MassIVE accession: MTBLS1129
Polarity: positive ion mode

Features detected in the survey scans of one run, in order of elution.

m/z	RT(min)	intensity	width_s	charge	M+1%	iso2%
433.207	0.37	5.7e3	2	-	-	-
364.049	0.37	4.0e3	2	-	-	-
114.066	0.37	1.8e4	2	-	-	-
543.373	0.37	1.6e4	2	-	-	-
269.237	0.37	1.6e4	2	-	-	-
527.399	0.37	1.5e4	2	-	-	-
663.096	0.37	1.3e4	2	-	-	-
261.104	0.37	1.3e4	2	-	-	-
334.039	0.37	1.2e4	3	-	-	-
264.118	0.37	1.1e4	2	-	-	-
594.229	0.37	8.6e3	2	-	-	-
262.103	0.37	7.4e3	2	-	-	-
652.236	0.37	6.9e3	1	1	24	-
647.121	0.37	6.2e3	2	-	-	-
668.143	0.37	5.5e3	2	-	-	-
679.074	0.37	5.2e3	2	-	-	-
129.065	0.37	3.9e3	1	-	-	-
310.115	0.37	3.8e3	2	-	-	-
332.989	0.37	3.7e3	4	-	-	-
204.153	0.38	2.2e4	1	-	-	-
465.053	0.38	2.2e4	2	-	-	-
584.164	0.38	2.0e4	2	1	17	-
641.104	0.38	1.9e4	2	1	17	-
568.190	0.38	1.8e4	2	1	19	-
274.093	0.38	1.4e4	2	-	-	-
332.096	0.38	1.4e4	2	-	-	-
449.081	0.38	1.2e4	1	-	-	-
814.287	0.38	9.5e3	2	-	-	-
825.149	0.38	9.5e3	2	1	22	-
158.131	0.38	4.4e3	2	-	-	-
138.055	0.38	4.3e3	2	-	-	-
467.056	0.38	4.2e3	2	-	-	-
479.054	0.38	4.0e3	2	-	-	-
841.124	0.38	4.0e3	2	-	-	-
809.175	0.38	3.9e3	2	-	-	-
488.264	0.38	1.6e4	2	1	31	-
803.157	0.38	1.4e4	2	-	-	-
317.195	0.38	8.9e3	2	-	-	-
782.296	0.38	7.5e3	1	-	-	-
298.054	0.38	5.8e3	3	-	-	-
228.978	0.38	5.6e3	3	-	-	-
314.083	0.38	4.5e3	3	-	-	-
422.109	0.38	3.9e3	3	-	-	-
867.244	0.39	2.3e4	2	-	-	-
134.118	0.39	2.1e4	3	1	7	-
851.269	0.39	1.9e4	2	1	27	9
345.215	0.39	1.7e4	2	1	24	-
276.120	0.39	1.2e4	1	-	-	-
343.211	0.39	1.2e4	2	-	-	-
546.304	0.39	1.2e4	2	-	-	-
244.168	0.39	1.1e4	2	-	-	-
369.252	0.39	1.0e4	2	1	18	-
329.196	0.39	8.2e3	2	1	28	-
418.248	0.39	5.2e3	3	-	-	-
387.220	0.39	5.1e3	2	-	-	-
504.276	0.39	4.5e3	2	-	-	-
471.331	0.39	4.2e3	2	-	-	-
295.997	0.39	4.1e3	2	-	-	-
475.270	0.39	4.1e3	2	-	-	-
275.172	0.39	3.9e3	2	-	-	-
716.405	0.39	3.9e3	1	-	-	-
491.260	0.39	3.7e3	1	-	-	-
590.286	0.39	3.7e3	2	-	-	-
188.128	0.40	2.3e4	1	-	-	-
348.072	0.40	2.2e4	3	1	9	-
542.370	0.40	2.1e4	1	-	-	-
360.226	0.40	1.8e4	2	-	-	-
416.231	0.40	1.7e4	1	-	-	-
176.038	0.40	1.6e4	2	-	-	-
272.173	0.40	1.6e4	2	-	-	-
112.050	0.40	1.5e4	2	-	-	-
386.241	0.40	1.5e4	2	-	-	-
353.094	0.40	1.4e4	6	-	-	-
541.302	0.40	1.2e4	2	-	-	-
362.015	0.40	1.1e4	2	-	-	-
263.018	0.40	1.1e4	3	-	-	-
375.222	0.40	1.1e4	1	-	-	-
324.059	0.40	1.0e4	2	-	-	-
346.042	0.40	9.9e3	2	-	-	-
374.217	0.40	9.5e3	2	-	-	-
229.121	0.40	9.1e3	2	-	-	-
272.065	0.40	8.8e3	3	-	-	-
136.062	0.40	8.8e3	2	-	-	-
430.244	0.40	7.7e3	2	-	-	-
246.093	0.40	7.5e3	2	-	-	-
461.273	0.40	6.8e3	2	-	-	-
390.235	0.40	6.5e3	1	-	-	-
404.231	0.40	6.5e3	2	-	-	-
315.203	0.40	6.5e3	3	-	-	-
499.119	0.40	6.0e3	2	-	-	-
238.039	0.40	6.0e3	2	-	-	-
178.086	0.40	6.0e3	2	-	-	-
331.207	0.40	5.8e3	2	-	-	-
371.110	0.40	5.6e3	2	-	-	-
194.050	0.40	5.6e3	2	-	-	-
428.289	0.40	5.4e3	2	-	-	-
373.220	0.40	5.3e3	2	-	-	-
303.206	0.40	5.2e3	2	-	-	-
152.056	0.40	5.0e3	2	-	-	-
306.130	0.40	5.0e3	1	-	-	-
330.060	0.40	4.9e3	2	-	-	-
604.308	0.40	4.9e3	1	-	-	-
530.299	0.40	4.9e3	1	-	-	-
441.112	0.40	4.8e3	2	-	-	-
443.192	0.40	4.7e3	1	-	-	-
486.285	0.40	4.6e3	1	-	-	-
627.386	0.40	4.5e3	2	-	-	-
403.236	0.40	4.3e3	2	-	-	-
187.110	0.40	4.3e3	2	-	-	-
358.703	0.40	4.2e3	2	-	-	-
463.220	0.40	4.1e3	1	-	-	-
88.021	0.40	4.0e3	2	-	-	-
572.379	0.40	4.0e3	2	-	-	-
333.144	0.40	4.0e3	3	-	-	-
385.130	0.40	4.0e3	2	-	-	-
359.202	0.40	3.9e3	2	-	-	-
392.178	0.40	3.9e3	2	-	-	-
192.160	0.40	6.9e3	2	-	-	-
189.125	0.40	6.5e3	2	-	-	-
515.147	0.40	5.5e3	2	2	49	-
311.967	0.40	5.3e3	5	-	-	-
172.133	0.40	5.2e3	2	-	-	-
166.086	0.40	5.0e3	2	-	-	-
596.177	0.40	5.0e3	2	2	45	-
327.065	0.40	4.2e3	2	-	-	-
434.118	0.40	4.0e3	2	2	38	-
192.032	0.41	7.1e3	2	-	-	-
173.091	0.41	4.4e3	2	-	-	-
275.939	0.41	3.7e3	4	-	-	-
204.380	0.41	1.5e4	1	-	-	-
147.113	0.41	4.5e3	10	-	-	-
136.932	0.42	1.6e4	9	-	-	-
176.122	0.42	9.2e3	4	1	11	-
193.931	0.42	6.9e3	7	-	-	-
254.011	0.42	4.3e3	3	-	-	-
204.997	0.43	7.0e3	7	-	-	-
229.155	0.43	4.4e3	4	-	-	-
218.983	0.44	8.5e3	7	-	-	-
161.981	0.44	5.2e3	8	-	-	-
169.038	0.44	3.7e3	3	-	-	-
179.991	0.44	3.6e3	9	-	-	-
218.151	0.45	3.7e3	9	-	-	-
195.969	0.46	1.9e4	9	-	-	-
232.016	0.48	5.1e3	2	-	-	-
346.043	0.49	7.6e3	4	-	-	-
646.040	0.49	6.3e3	10	1	23	9
123.040	0.49	5.7e3	7	-	-	-
214.918	0.50	7.7e3	6	-	-	-
185.022	0.50	5.6e3	6	-	-	-
273.955	0.51	6.1e3	4	-	-	-
160.987	0.51	4.6e3	5	-	-	-
159.969	0.51	8.8e3	7	-	-	-
156.042	0.51	5.7e3	3	-	-	-
167.013	0.52	5.2e3	7	-	-	-
141.001	0.52	1.5e4	1	-	-	-
77.038	0.52	1.1e4	2	-	-	-
88.022	0.52	8.9e3	2	-	-	-
280.095	0.52	5.6e3	2	-	-	-
199.188	0.52	3.9e3	34	-	-	-
277.103	0.53	1.7e4	2	-	-	-
247.044	0.53	1.4e4	5	-	-	-
434.120	0.53	5.2e3	4	2	42	-
202.038	0.53	1.1e4	2	-	-	-
568.180	0.53	3.9e3	2	-	-	-
851.259	0.53	3.8e3	2	1	38	-
515.144	0.54	2.1e4	2	2	37	-
189.124	0.54	9.6e3	1	-	-	-
360.222	0.54	5.6e3	2	-	-	-
156.077	0.54	4.9e3	3	-	-	-
196.987	0.54	3.8e3	2	-	-	-
273.653	0.54	3.8e3	2	-	-	-
112.050	0.54	2.0e4	2	-	-	-
596.169	0.54	1.6e4	2	2	46	-
113.034	0.54	1.6e4	1	-	-	-
186.112	0.54	1.4e4	2	-	-	-
362.009	0.54	6.9e3	5	-	-	-
416.225	0.54	6.7e3	2	-	-	-
272.173	0.54	5.7e3	3	-	-	-
304.161	0.54	5.5e3	2	-	-	-
260.159	0.54	4.9e3	2	-	-	-
371.112	0.54	4.0e3	2	-	-	-
368.989	0.54	3.7e3	2	-	-	-
324.059	0.55	1.1e4	2	1	17	-
677.197	0.55	3.9e3	4	2	52	-
260.047	0.55	3.8e3	3	-	-	-
237.027	0.55	2.3e4	2	-	-	-
113.964	0.55	2.2e4	35	1	6	3
110.010	0.55	1.8e4	8	-	-	-
152.003	0.55	1.6e4	2	1	5	-
201.007	0.55	1.6e4	2	-	-	-
226.961	0.55	1.4e4	3	-	-	-
110.974	0.55	1.2e4	3	-	-	-
234.028	0.55	1.0e4	2	-	-	-
154.035	0.55	5.0e3	3	-	-	-
192.159	0.55	4.6e3	2	-	-	-
173.011	0.55	4.3e3	1	-	-	-
170.012	0.56	1.9e4	3	-	-	-
136.024	0.56	1.1e4	3	-	-	-
139.018	0.56	8.9e3	8	-	-	-
297.015	0.56	8.2e3	2	-	-	-
206.033	0.56	7.6e3	3	-	-	-
252.988	0.56	7.5e3	2	-	-	-
393.002	0.56	6.3e3	3	-	-	-
167.509	0.56	4.7e3	3	-	-	-
315.021	0.56	4.0e3	2	-	-	-
346.996	0.56	1.4e4	3	-	-	-
204.380	0.56	1.1e4	2	-	-	-
145.049	0.56	9.9e3	2	-	-	-
249.046	0.56	3.8e3	5	-	-	-
290.137	0.56	3.7e3	2	-	-	-
229.046	0.56	3.6e3	3	-	-	-
302.969	0.57	8.0e3	3	-	-	-
441.108	0.57	5.1e3	2	-	-	-
271.690	0.57	5.0e3	3	-	-	-
158.505	0.57	4.6e3	3	-	-	-
96.044	0.57	5.9e3	2	-	-	-
337.055	0.58	4.7e3	2	-	-	-
265.023	0.59	2.2e4	5	-	-	-
324.043	0.59	1.9e4	2	1	11	-
444.008	0.59	1.2e4	3	1	13	11
233.059	0.59	1.2e4	3	-	-	-
653.118	0.59	8.4e3	2	1	26	-
291.063	0.59	4.6e3	3	-	-	-
173.522	0.60	9.2e3	3	-	-	-
320.546	0.60	5.7e3	2	2	39	-
300.007	0.60	4.2e3	2	-	-	-
466.098	0.60	4.1e3	2	-	-	-
251.068	0.60	4.0e3	3	-	-	-
357.036	0.60	2.4e4	2	1	18	-
193.003	0.60	2.0e4	3	-	-	-
205.021	0.60	2.0e4	3	-	-	-
328.534	0.60	1.9e4	2	2	33	-
374.025	0.60	1.5e4	2	-	-	-
272.967	0.60	1.5e4	3	-	-	-
311.030	0.60	1.3e4	2	1	15	-
409.001	0.60	1.2e4	3	1	13	-
295.063	0.60	1.1e4	3	-	-	-
236.970	0.60	9.6e3	2	-	-	-
117.519	0.60	8.7e3	3	-	-	-
156.020	0.60	8.4e3	3	2	15	-
120.020	0.60	6.8e3	3	-	-	-
239.006	0.60	6.4e3	4	-	-	-
347.036	0.60	6.2e3	2	-	-	-
216.017	0.60	4.4e3	3	-	-	-
108.514	0.60	4.4e3	3	-	-	-
401.059	0.60	4.1e3	3	-	-	-
94.040	0.60	3.7e3	3	-	-	-
237.989	0.61	1.7e4	3	-	-	-
327.002	0.61	4.0e3	2	-	-	-
499.029	0.61	5.6e3	2	-	-	-
347.024	0.63	6.9e3	3	-	-	-
404.014	0.63	6.0e3	4	1	15	-
258.943	0.63	5.6e3	4	-	-	-
213.015	0.63	4.7e3	3	-	-	-
258.946	0.64	5.8e3	5	-	-	-
422.026	0.64	5.4e3	4	1	19	-
110.008	0.65	1.2e4	3	-	-	-
254.112	0.65	8.2e3	3	1	13	-
218.151	0.66	3.7e3	6	-	-	-
282.119	0.67	1.5e4	3	1	14	5
139.988	0.67	3.8e3	17	-	-	-
150.077	0.67	4.9e3	3	-	-	-
208.063	0.68	8.4e3	3	-	-	-
136.014	0.68	2.4e4	3	-	-	-
110.034	0.68	1.4e4	1	-	-	-
250.025	0.68	8.5e3	3	-	-	-
296.029	0.68	7.1e3	4	-	-	-
278.020	0.68	5.0e3	3	-	-	-
288.962	0.68	5.0e3	3	-	-	-
343.021	0.68	4.8e3	3	-	-	-
320.945	0.68	4.7e3	4	-	-	-
125.517	0.68	4.3e3	4	-	-	-
158.154	0.68	4.2e3	3	-	-	-
130.050	0.69	1.7e4	4	-	-	-
273.041	0.69	7.5e3	2	-	-	-
255.003	0.69	7.4e3	6	-	-	-
232.013	0.69	7.1e3	3	-	-	-
223.032	0.69	5.6e3	6	2	18	-
269.529	0.69	5.1e3	3	-	-	-
227.032	0.69	4.5e3	3	-	-	-
257.059	0.69	3.7e3	3	-	-	-
273.038	0.70	7.7e3	3	-	-	-
223.029	0.70	6.3e3	4	-	-	-
241.156	0.71	1.1e4	5	1	17	-
154.990	0.73	7.8e3	164	-	-	-
236.070	0.74	1.1e4	3	-	-	-
255.000	0.75	4.4e3	6	-	-	-
236.073	0.76	1.1e4	10	-	-	-
220.023	0.76	7.3e3	11	-	-	-
203.034	0.78	1.4e4	11	-	-	-
257.975	0.78	7.1e3	4	-	-	-
118.122	0.78	6.2e3	13	-	-	-
141.958	0.79	2.0e4	77	-	-	-
298.043	0.79	4.6e3	16	1	16	-
206.048	0.79	1.7e4	5	1	9	-
258.130	0.79	4.5e3	12	-	-	-
108.536	0.79	4.0e3	22	-	-	-
145.001	0.80	4.2e3	16	-	-	-
412.981	0.81	5.1e3	6	-	-	-
181.025	0.81	9.8e3	3	-	-	-
346.019	0.81	7.2e3	6	-	-	-
173.000	0.81	3.7e3	17	-	-	-
236.070	0.82	1.0e4	3	-	-	-
180.540	0.82	4.0e3	7	-	-	-
313.051	0.83	1.2e4	6	1	23	-
380.996	0.83	5.4e3	7	-	-	-
210.019	0.83	4.9e3	6	-	-	-
388.066	0.83	4.9e3	7	-	-	-
203.009	0.83	1.2e4	2	-	-	-
192.007	0.83	4.5e3	6	-	-	-
196.986	0.83	3.9e3	6	-	-	-
171.534	0.84	1.4e4	6	1	4	-
162.529	0.84	8.7e3	6	-	-	-
347.039	0.84	6.9e3	6	-	-	-
262.063	0.84	4.9e3	4	-	-	-
405.057	0.84	4.0e3	5	2	29	-
573.099	0.84	3.6e3	4	1	27	-
231.082	0.84	8.6e3	5	-	-	-
364.063	0.84	7.0e3	9	-	-	-
264.051	0.84	5.5e3	4	2	29	-
251.084	0.85	6.0e3	6	-	-	-
464.096	0.86	1.6e4	3	1	19	-
342.063	0.86	3.9e3	4	2	23	-
562.067	0.86	3.7e3	3	1	37	-
121.064	0.86	9.7e3	4	-	-	-
401.101	0.87	1.9e4	3	1	18	-
204.062	0.87	1.7e4	4	1	10	-
283.024	0.87	1.3e4	5	-	-	-
118.066	0.87	1.1e4	4	-	-	-
220.026	0.87	9.5e3	6	-	-	-
349.988	0.87	7.0e3	4	-	-	-
250.054	0.87	5.7e3	4	-	-	-
485.054	0.87	3.9e3	4	-	-	-
317.998	0.88	1.1e4	4	-	-	-
134.117	0.88	6.9e3	19	-	-	-
137.046	0.89	1.7e4	6	-	-	-
230.187	0.89	4.0e3	6	1	17	-
351.122	0.90	3.7e3	2	-	-	-
189.007	0.92	1.5e4	3	-	-	-
344.057	0.92	6.3e3	6	-	-	-
173.028	0.92	4.3e3	2	-	-	-
86.096	0.92	2.3e4	3	1	6	-
322.076	0.92	7.2e3	5	-	-	-
347.148	0.92	4.0e3	3	-	-	-
132.102	0.93	2.5e4	3	1	8	-
360.026	0.93	4.8e3	4	1	15	-
234.065	0.93	4.2e3	3	-	-	-
233.043	0.94	3.7e3	3	-	-	-
118.122	0.96	5.0e3	5	-	-	-
257.979	0.97	9.0e3	5	-	-	-
255.945	0.97	7.2e3	15	-	-	-
325.146	0.97	6.8e3	2	-	-	-
409.199	0.97	4.8e3	3	2	37	-
173.000	0.97	3.8e3	4	-	-	-
292.083	0.99	5.5e3	4	-	-	-
229.087	1.00	6.4e3	4	-	-	-
318.017	1.00	4.2e3	3	-	-	-
319.153	1.00	1.8e4	3	-	-	-
399.110	1.00	1.1e4	3	-	-	-
234.065	1.00	1.1e4	4	-	-	-
360.182	1.00	8.7e3	4	1	18	-
200.076	1.00	8.4e3	4	1	21	-
233.046	1.00	8.3e3	4	-	-	-
331.172	1.00	5.0e3	3	1	29	18
488.195	1.00	5.0e3	3	1	14	-
462.197	1.00	4.1e3	3	-	-	-
347.149	1.01	2.4e4	3	1	16	3
470.185	1.01	1.7e4	3	1	16	-
275.090	1.01	1.2e4	4	-	-	-
364.138	1.01	6.8e3	3	-	-	-
454.216	1.01	5.2e3	3	-	-	-
232.026	1.01	5.1e3	4	-	-	-
317.116	1.01	4.7e3	3	-	-	-
516.188	1.01	3.9e3	3	-	-	-
359.041	1.01	5.5e3	5	-	-	-
265.113	1.01	5.3e3	4	2	28	-
77.039	1.02	1.2e4	2	-	-	-
91.054	1.02	7.3e3	2	-	-	-
151.034	1.02	6.5e3	1	-	-	-
297.924	1.02	5.4e3	2	-	-	-
432.555	1.02	3.7e3	2	-	-	-
652.108	1.03	3.8e3	5	-	-	-
385.127	1.03	1.7e4	7	1	21	-
170.065	1.04	4.6e3	7	2	24	-
327.055	1.04	9.3e3	7	-	-	-
635.135	1.04	5.7e3	6	1	33	-
651.105	1.05	1.3e4	6	-	-	-
345.030	1.05	2.2e4	4	2	27	-
484.116	1.05	1.3e4	4	1	20	10
337.041	1.05	6.6e3	4	2	45	-
355.074	1.05	4.7e3	3	-	-	-
298.571	1.05	4.2e3	5	2	34	-
318.068	1.06	6.8e3	3	2	40	-
267.056	1.06	5.1e3	5	-	-	-
130.050	1.06	4.3e3	2	-	-	-
241.156	1.08	4.8e3	5	-	-	-
298.040	1.09	4.7e3	4	-	-	-
127.050	1.09	4.0e3	3	-	-	-
189.007	1.10	4.6e3	4	-	-	-
271.154	1.12	4.6e3	2	-	-	-
